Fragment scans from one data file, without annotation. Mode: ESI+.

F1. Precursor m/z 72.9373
mz,intensity
45.0341,10
55.9348,87
72.9372,100

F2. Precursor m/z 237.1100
mz,intensity
71.0853,8
121.1025,4
132.0793,6
163.0571,4
192.0790,43
193.0866,10
194.0957,100

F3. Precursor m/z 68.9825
mz,intensity
41.0158,70
41.0384,100
42.0348,89
42.0469,13
42.0608,5
52.9394,46
53.9393,52
65.9659,25

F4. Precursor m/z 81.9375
mz,intensity
41.0389,69
42.0343,100
67.0400,92
67.0715,5

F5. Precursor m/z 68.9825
mz,intensity
40.4939,7
41.0388,100
42.0353,57
52.9393,20
68.9819,19

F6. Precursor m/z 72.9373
mz,intensity
45.0343,10
55.9349,70
72.9374,100

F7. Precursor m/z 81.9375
mz,intensity
40.9870,25
41.0393,100
41.0641,6
53.0385,61
53.9390,87
53.9675,4
66.0465,26
67.0406,23

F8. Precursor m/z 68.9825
mz,intensity
41.0396,100
42.0331,14
53.0372,22

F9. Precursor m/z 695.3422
mz,intensity
110.0697,16
111.0737,3
116.0657,3
242.1456,2
257.1424,6
258.1398,3
267.1486,4
285.1337,22
286.1360,16
295.1378,7
296.1415,2
404.2008,2
407.0954,2
414.1683,2
414.1944,3
415.1933,10
432.2022,12
433.2068,13
434.2077,3
443.2096,2
447.2234,2
460.1919,2
536.7715,6
551.5856,2
552.2775,4
570.1136,4
572.9939,5
579.2653,7
580.2728,39
581.2690,4
598.2821,3
614.1841,2
677.3175,9
686.4225,4
689.6396,2
695.3333,100

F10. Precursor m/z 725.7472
mz,intensity
60.0455,2
120.0806,20
177.0858,17
205.0907,2
214.1172,2
235.1074,2
240.1340,2
306.1425,2
324.1544,4
382.1732,2
497.1976,2
498.2050,2
510.2402,2
549.6723,2
564.6726,2
615.2054,2
623.7052,2
637.7044,5
638.1997,3
663.7049,2
665.1575,2
672.2159,2
672.7195,3
673.2134,3
681.2202,10
681.7188,9
682.2239,2
690.2284,2
707.7305,3
708.2180,3
708.7275,4
716.7408,15
717.2372,15
717.7330,5
718.2309,2
725.7451,100

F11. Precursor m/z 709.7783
mz,intensity
60.0454,7
61.0481,4
89.0599,4
120.0806,100
121.0837,5
159.0749,5
177.0872,72
207.1112,4
235.1050,6
306.1388,4
324.1540,22
337.1447,4
382.1677,5
479.1879,5
497.2003,6
534.2007,4
550.2246,5
656.7435,4
665.2562,12
665.7557,9
679.2709,4
692.7659,5
700.7747,7
701.2612,5
709.7709,26

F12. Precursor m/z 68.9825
mz,intensity
41.0042,11
41.0395,100
41.0666,4
42.0343,68
65.9652,19

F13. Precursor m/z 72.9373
mz,intensity
43.0186,5
44.9974,3
45.0341,11
55.9347,68
72.9373,100

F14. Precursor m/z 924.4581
mz,intensity
724.3411,4
793.3554,4
811.3755,4
896.4637,3
906.4441,45
907.4499,10
924.4527,100

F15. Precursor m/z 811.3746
mz,intensity
110.0703,1
166.0609,1
234.1207,1
251.1502,5
324.1426,1
437.2299,2
543.2209,1
561.2354,1
566.2695,2
653.2997,1
706.3220,1
724.3410,2
783.3754,3
793.3600,19
794.3607,4
811.3714,100

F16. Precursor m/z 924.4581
mz,intensity
724.3348,4
793.3593,4
811.3679,5
896.4640,4
906.4456,50
907.4465,11
924.4554,100

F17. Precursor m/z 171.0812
mz,intensity
128.0619,89
141.0703,5
156.0555,21
171.0800,100

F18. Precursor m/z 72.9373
mz,intensity
45.0339,11
55.9345,68
72.9371,100

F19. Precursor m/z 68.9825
mz,intensity
41.0389,100
42.0350,32

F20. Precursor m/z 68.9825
mz,intensity
41.0233,100
41.0401,46
42.0353,10
42.1688,14
43.0178,93
65.9637,53

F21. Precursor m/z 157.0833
mz,intensity
43.0194,19
51.9398,5
52.9483,100
56.9658,5
57.0340,10
60.9372,13
67.0042,14
67.9362,5
74.9325,6
76.9978,5
83.9430,17
92.9651,8
96.9375,86
108.9508,12
111.0747,5
142.0793,9

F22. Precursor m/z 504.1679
mz,intensity
72.0807,6
99.0431,4
115.9565,5
147.1138,7
150.0263,4
171.0730,7
176.9478,18
256.0861,5
279.0246,4
281.0469,6
297.1818,6
340.0019,4
341.1212,6
349.7924,5
357.1124,6
359.1288,7
369.1125,47
370.1130,6
381.1103,12
387.1190,16
399.1230,60
400.1230,9
415.1157,30
417.0385,5
417.1327,43
418.1333,18
427.1913,5
433.1281,100
434.1287,16
446.1351,4
463.1384,91
464.1384,10
464.6781,9

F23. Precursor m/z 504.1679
mz,intensity
58.9589,4
97.0627,5
137.0580,9
142.9369,5
159.1131,4
160.1144,5
171.0754,4
176.9453,11
286.1669,4
297.1849,11
315.1867,9
321.0922,6
357.7079,5
369.1121,52
370.1193,6
387.1205,11
399.1249,30
403.1095,4
415.1187,30
417.1349,46
418.1372,9
429.1222,5
433.1291,100
434.1268,17
463.1382,92
464.1394,10

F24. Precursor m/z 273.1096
mz,intensity
51.9402,13
68.9434,18
72.9366,21
81.0343,38
83.9648,12
88.0358,33
88.0607,4
120.0438,8
121.0861,6
126.8981,5
137.0853,15
151.8596,10
152.8626,18
159.1104,12
164.8724,100
165.8728,42
168.8690,24
169.0865,6
172.8615,18
177.1599,24
180.8657,11
183.0521,12
183.0890,11
184.8609,27
185.8579,14
194.8829,16
198.1359,4
198.8879,19
209.1538,9
210.8733,10
213.7914,5
273.1085,17

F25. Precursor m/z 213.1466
mz,intensity
69.0719,9
77.0401,1
84.9374,3
85.9779,9
95.0847,4
96.9529,3
98.9309,7
138.9156,16
144.9848,5
151.9621,3
152.8518,7
154.0816,13
154.1295,1
167.8232,1
167.8629,6
181.8600,2
213.1446,100

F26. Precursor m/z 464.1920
mz,intensity
203.0695,20
288.1581,100
289.1601,7
464.1897,16

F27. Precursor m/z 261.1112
mz,intensity
81.0718,88
84.0349,7
84.9375,57
86.0938,53
97.0661,97
123.0765,13
151.9108,16
154.8914,66
156.8832,72
166.8657,17
169.0202,52
171.9157,84
172.8709,100
177.0883,50
184.0379,48
194.8818,7
203.8671,28
214.8623,72
214.8898,59
228.0760,74
243.1385,36
244.1658,7

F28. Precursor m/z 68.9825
mz,intensity
41.0385,48
42.0343,100
42.0562,5

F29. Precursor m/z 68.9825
mz,intensity
41.0391,100
42.0335,36
42.0443,7
53.9382,26

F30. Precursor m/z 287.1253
mz,intensity
55.0145,9
84.9956,39
98.9816,9
120.8831,8
135.0772,18
148.8748,21
149.0984,38
164.8702,100
166.8840,23
171.8619,17
172.8605,29
175.0565,16
179.9474,35
184.8583,45
198.0094,8
201.0226,13
201.1210,10
202.8655,5
222.9661,5
223.9672,6
224.0500,8
225.1141,14
225.1636,12
241.0446,6
241.0934,11
245.0248,12
254.8578,12
258.7831,6
268.7895,27
268.9203,10
269.0196,8
270.1547,5

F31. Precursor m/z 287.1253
mz,intensity
43.0169,17
67.0525,28
71.9394,8
78.9830,16
93.0687,28
112.0437,18
120.8818,25
123.1158,8
138.0101,5
156.8667,24
159.0829,9
164.8700,100
165.8737,13
168.9924,10
169.8744,4
170.9187,7
180.8693,30
181.0251,5
181.1197,12
182.8778,23
185.0013,10
185.0710,4
190.8599,17
195.0417,12
199.0379,37
206.9924,5
215.0332,15
217.1525,11
225.8688,9
240.8841,10
241.0783,10
250.9084,10
251.1621,17
254.8649,10
269.0494,12

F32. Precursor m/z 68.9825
mz,intensity
41.0399,100
42.0338,35

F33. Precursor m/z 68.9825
mz,intensity
41.0387,20
42.0346,100
51.9379,6

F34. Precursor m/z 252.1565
mz,intensity
68.9412,25
98.9774,22
104.1057,9
111.9965,28
119.0862,14
121.0639,26
122.9794,36
129.0683,52
135.9290,21
158.0979,13
159.0791,40
165.0592,43
168.0712,20
178.0332,45
178.0711,2
178.9170,31
178.9444,5
179.8696,44
182.1145,12
194.0811,52
208.9678,39
223.8753,26
234.0931,16
234.1335,14
252.1578,100

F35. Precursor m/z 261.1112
mz,intensity
112.9879,10
114.0701,12
128.8702,19
153.8680,16
160.9917,2
170.9461,8
182.8667,8
187.0692,30
187.1488,44
187.1892,4
189.0518,20
197.1302,11
198.8325,5
200.8696,7
201.1703,13
202.0957,45
216.9366,18
230.1573,12
236.8468,10
243.8171,2
261.1119,100

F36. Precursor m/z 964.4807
mz,intensity
201.1239,1
483.2969,1
865.2313,1
887.9946,1
888.4673,1
888.8589,1
904.2188,1
912.4778,1
921.0120,1
930.9941,1
941.4709,1
948.3926,1
949.0788,1
954.9607,1
964.4778,100

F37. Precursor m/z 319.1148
mz,intensity
51.9418,5
100.0757,6
141.0004,4
149.9663,5
160.9221,11
161.0064,6
161.0944,5
163.0402,4
163.1110,8
172.0414,7
176.9644,3
184.0751,8
187.0338,7
201.0572,4
201.1389,17
202.0592,6
202.9014,3
214.8816,4
218.1073,5
228.9748,5
236.9910,4
237.0839,13
246.0011,4
246.0275,7
246.8103,14
246.8792,5
254.8682,11
257.1537,5
258.8490,3
273.1805,7
274.0184,7
275.0356,3
280.2979,4
284.0949,6
300.8531,8
319.1147,100

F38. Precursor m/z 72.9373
mz,intensity
45.0340,11
55.9347,62
56.0497,3
72.9373,100

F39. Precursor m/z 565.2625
mz,intensity
199.0194,8
371.2164,8
389.2291,100
390.2342,15
565.2604,70

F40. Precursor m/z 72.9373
mz,intensity
45.0336,14
55.9348,86
72.9374,100

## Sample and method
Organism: Homo sapiens
Mass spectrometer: 6545 Q-TOF LC/MS
Title: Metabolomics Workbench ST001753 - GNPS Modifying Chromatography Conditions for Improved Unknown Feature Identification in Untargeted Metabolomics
